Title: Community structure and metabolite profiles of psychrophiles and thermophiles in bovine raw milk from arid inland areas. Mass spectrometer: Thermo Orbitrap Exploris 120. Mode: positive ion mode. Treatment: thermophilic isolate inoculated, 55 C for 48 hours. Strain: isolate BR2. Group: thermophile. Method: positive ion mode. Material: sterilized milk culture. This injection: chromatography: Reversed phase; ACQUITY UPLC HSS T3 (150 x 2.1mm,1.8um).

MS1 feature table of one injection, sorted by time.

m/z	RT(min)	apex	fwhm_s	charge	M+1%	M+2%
491.7978	3.83	4.7e4	3	2	67	-
357.5516	3.84	1.1e5	3	3	60	-
111.1171	3.84	1.4e5	3	-	-	-
655.9014	3.84	5.5e4	6	-	-	-
996.6036	3.85	7.2e4	3	1	65	-
437.6036	3.85	4.8e4	5	-	-	-
460.2557	3.86	2.2e5	4	1	25	-
209.1542	3.86	1.0e5	3	-	-	-
311.2075	3.86	6.8e4	3	-	-	-
191.1437	3.86	5.9e4	3	-	-	-
412.2192	3.86	1.0e5	2	1	28	-
380.0963	3.86	9.3e4	2	-	-	-
328.2339	3.86	7.2e4	3	-	-	-
743.4340	3.86	6.0e4	6	-	-	-
358.2225	3.86	5.7e4	3	-	-	-
136.0397	3.86	4.7e4	3	-	-	-
625.1782	3.87	2.7e5	2	1	34	9
565.1569	3.87	9.5e4	2	1	24	-
196.0609	3.87	5.1e4	3	-	-	-
791.2027	3.87	4.9e4	2	-	-	-
769.2207	3.87	2.1e5	2	1	41	14
751.2099	3.87	2.1e5	2	1	39	11
786.2472	3.87	1.7e5	3	1	39	17
547.1463	3.87	1.7e5	2	1	27	-
237.1704	3.88	1.1e5	7	-	-	-
427.2656	3.88	6.3e4	8	-	-	-
579.1727	3.88	1.9e5	2	1	29	-
640.3948	3.88	7.2e4	9	2	77	-
170.1181	3.89	1.3e5	3	-	-	-
347.5481	3.89	9.4e4	4	3	51	-
210.1107	3.89	5.5e4	3	-	-	-
220.1104	3.89	7.7e4	4	-	-	-
225.1491	3.89	5.0e4	4	-	-	-
520.3342	3.90	2.1e5	3	1	25	-
259.1524	3.90	1.4e5	7	-	-	-
320.9519	3.90	1.2e5	6	-	-	-
279.1708	3.90	6.7e4	3	-	-	-
212.1189	3.90	5.4e4	2	-	-	-
207.1385	3.90	5.8e4	4	-	-	-
372.2211	3.90	3.5e5	3	1	14	-
427.6000	3.90	4.9e4	8	-	-	-
241.1442	3.91	1.2e5	2	1	17	-
227.1286	3.91	7.5e4	4	-	-	-
117.0913	3.92	5.0e5	3	1	8	-
166.1443	3.92	1.4e5	3	-	-	-
372.7227	3.92	1.3e5	3	2	39	-
595.1680	3.92	1.0e5	3	1	30	-
194.1756	3.92	6.8e4	2	-	-	-
227.1649	3.92	1.2e5	2	1	14	-
320.7010	3.93	1.2e5	10	-	-	-
238.1082	3.93	7.1e4	3	-	-	-
345.9003	3.94	1.0e5	3	3	66	-
260.0902	3.94	4.8e4	3	-	-	-
564.3608	3.95	1.8e5	2	1	28	-
258.0981	3.95	5.0e4	3	-	-	-
350.2080	3.95	8.6e4	3	2	38	-
196.0611	3.96	2.2e5	3	1	11	-
150.0554	3.96	1.3e5	3	-	-	-
331.2251	3.96	7.0e4	2	3	61	-
460.2557	3.96	6.3e4	2	-	-	-
433.1143	3.96	2.0e5	2	1	25	-
157.5152	3.96	1.0e5	3	-	-	-
289.9994	3.96	9.0e4	2	-	-	-
345.2410	3.96	5.9e4	2	3	63	-
291.0075	3.96	5.8e4	2	-	-	-
191.1437	3.96	6.2e4	4	-	-	-
394.2342	3.96	6.0e4	4	-	-	-
166.5205	3.96	4.6e4	3	-	-	-
344.2554	3.97	4.6e4	6	-	-	-
380.8870	3.98	1.2e5	3	3	56	-
416.2501	3.98	5.0e4	5	-	-	-
549.2559	3.99	1.4e5	2	1	28	-
608.3873	3.99	1.2e5	2	1	35	-
570.8267	3.99	5.0e4	3	2	64	-
314.1760	3.99	5.5e4	5	-	-	-
388.1251	4.00	1.4e5	2	1	18	-
428.2293	4.00	7.2e4	2	-	-	-
179.5515	4.00	6.2e4	2	-	-	-
499.3035	4.00	5.9e4	3	-	-	-
226.0717	4.01	3.0e5	2	1	10	-
433.1830	4.01	7.6e4	2	-	-	-
205.5127	4.01	6.0e4	2	-	-	-
281.1966	4.01	1.7e5	6	1	14	-
303.1788	4.01	1.0e5	5	-	-	-
339.1084	4.01	6.0e4	3	-	-	-
463.1250	4.02	3.0e5	2	1	23	-
308.8776	4.02	6.2e4	4	3	66	-
298.0906	4.03	2.6e5	3	1	15	-
258.0979	4.03	1.1e5	3	1	15	-
652.4130	4.03	9.4e4	2	1	24	-
646.4407	4.03	5.1e4	13	-	-	-
379.2288	4.04	9.8e4	2	2	47	-
345.4863	4.04	6.3e4	16	-	-	-
237.1704	4.05	1.9e5	4	1	13	-
323.4733	4.06	2.4e5	20	-	-	-
323.7241	4.06	1.8e5	18	-	-	-
376.7576	4.06	1.7e5	3	2	49	-
460.2556	4.06	1.5e5	2	1	27	-
259.1524	4.06	1.1e5	5	-	-	-
460.2767	4.06	4.9e4	4	-	-	-
334.7307	4.06	2.7e5	21	2	21	-
357.2368	4.06	5.5e4	2	-	-	-
445.9718	4.07	1.8e5	19	3	47	-
334.9815	4.07	1.3e5	16	-	-	-
259.3813	4.07	7.3e4	8	-	-	-
460.3126	4.07	5.5e4	14	3	76	-
267.9860	4.07	2.0e5	19	-	-	-
217.0702	4.07	8.7e4	14	-	-	-
345.7373	4.07	6.1e4	8	-	-	-
268.3872	4.07	5.0e4	8	-	-	-
287.7885	4.07	4.7e4	4	-	-	-
181.1017	4.08	2.1e5	2	1	17	-
668.4537	4.08	2.0e5	24	2	46	-
276.7911	4.08	5.7e4	8	-	-	-
577.1570	4.09	8.9e4	2	1	28	-
276.5904	4.09	6.1e4	10	-	-	-
259.1807	4.09	1.2e5	20	-	-	-
155.1071	4.09	1.2e5	4	-	-	-
354.7445	4.09	6.9e4	3	-	-	-
375.7679	4.09	5.4e4	3	2	65	-
109.1015	4.10	8.9e4	5	-	-	-
724.9679	4.10	8.1e4	19	-	-	-
379.2501	4.10	7.9e4	2	2	36	-
645.9391	4.10	7.6e4	12	-	-	-
210.1131	4.10	5.8e4	3	-	-	-
325.2232	4.10	4.9e4	4	-	-	-
258.9800	4.10	1.6e5	21	-	-	-
173.1177	4.10	7.1e4	4	-	-	-
153.0775	4.11	1.0e5	14	-	-	-
567.3654	4.11	8.6e4	3	1	32	-
363.4895	4.11	6.1e4	9	-	-	-
251.1762	4.11	5.4e4	6	-	-	-
689.9650	4.11	4.8e4	12	-	-	-
334.4799	4.12	3.4e5	23	-	-	-
195.0883	4.12	3.0e5	15	1	10	-
268.1863	4.12	9.6e4	10	-	-	-
290.7924	4.12	7.7e4	13	-	-	-
483.6481	4.12	6.1e4	14	-	-	-
667.9521	4.12	2.6e5	49	-	-	-
323.9748	4.12	9.2e4	15	-	-	-
431.2962	4.12	8.3e4	15	-	-	-
173.0788	4.12	6.9e4	33	-	-	-
603.3426	4.12	6.7e4	3	1	24	-
351.9813	4.12	6.7e4	11	-	-	-
401.2631	4.12	5.8e4	3	2	53	-
725.4696	4.13	7.0e4	18	-	-	-
185.1152	4.13	6.9e4	11	-	-	-
284.1866	4.13	6.6e4	4	-	-	-
519.2815	4.13	1.3e5	2	1	28	-
267.7853	4.14	2.4e5	21	-	-	-
445.6374	4.14	2.1e5	22	1	15	-
430.9619	4.14	1.0e5	16	-	-	-
429.2370	4.15	1.3e5	2	2	42	-
291.0985	4.15	6.8e4	3	-	-	-
469.3284	4.15	9.2e4	2	1	30	-
236.1054	4.15	9.0e4	2	-	-	-
423.2765	4.15	6.6e4	3	2	38	-
352.2322	4.15	5.8e4	10	-	-	-
182.1909	4.16	3.6e5	5	1	13	-
363.2389	4.16	1.2e5	15	-	-	-
362.9880	4.16	1.2e5	25	-	-	-
260.1030	4.16	1.1e5	2	-	-	-
290.5917	4.16	9.9e4	13	-	-	-
209.1543	4.16	8.4e4	8	-	-	-
371.2075	4.16	6.9e4	2	-	-	-
426.1022	4.16	6.8e4	2	-	-	-
281.1967	4.16	6.0e4	4	-	-	-
298.2233	4.16	6.0e4	3	-	-	-
315.8166	4.16	5.7e4	3	-	-	-
474.1255	4.17	6.0e4	2	-	-	-
445.2894	4.17	6.7e4	3	2	46	-
281.7864	4.17	4.6e4	7	-	-	-
321.2232	4.18	7.4e4	5	2	39	-
483.9826	4.18	5.0e4	18	-	-	-
409.1846	4.19	5.5e4	2	-	-	-
195.1385	4.19	4.7e4	3	-	-	-
241.2044	4.20	9.2e4	2	2	32	-
227.1649	4.20	7.3e4	2	-	-	-
467.3025	4.21	7.0e4	2	2	36	-
493.1356	4.21	9.1e4	2	1	30	-
251.1861	4.22	1.5e5	5	-	-	-
228.2328	4.22	1.0e5	2	-	-	-
489.3161	4.22	6.6e4	2	2	57	-
271.1526	4.22	4.8e4	11	-	-	-
191.1437	4.22	1.5e5	2	1	14	-
133.1016	4.22	9.4e4	2	-	-	-
373.2233	4.22	9.2e4	2	1	20	-
395.2057	4.22	6.2e4	2	-	-	-
193.1593	4.22	6.2e4	3	-	-	-
393.1898	4.23	8.0e4	2	-	-	-
211.1700	4.23	1.5e5	3	1	13	-
395.2917	4.23	5.3e4	5	1	27	-
137.0965	4.23	5.2e4	3	-	-	-
200.5216	4.24	2.2e5	3	3	41	-
208.0611	4.24	9.8e4	3	-	-	-
300.2787	4.24	3.6e5	3	2	42	-
273.1682	4.24	2.3e5	5	-	-	-
469.3286	4.24	1.7e5	3	1	31	-
244.2159	4.24	9.0e4	3	2	30	-
511.3289	4.24	6.5e4	2	2	44	-
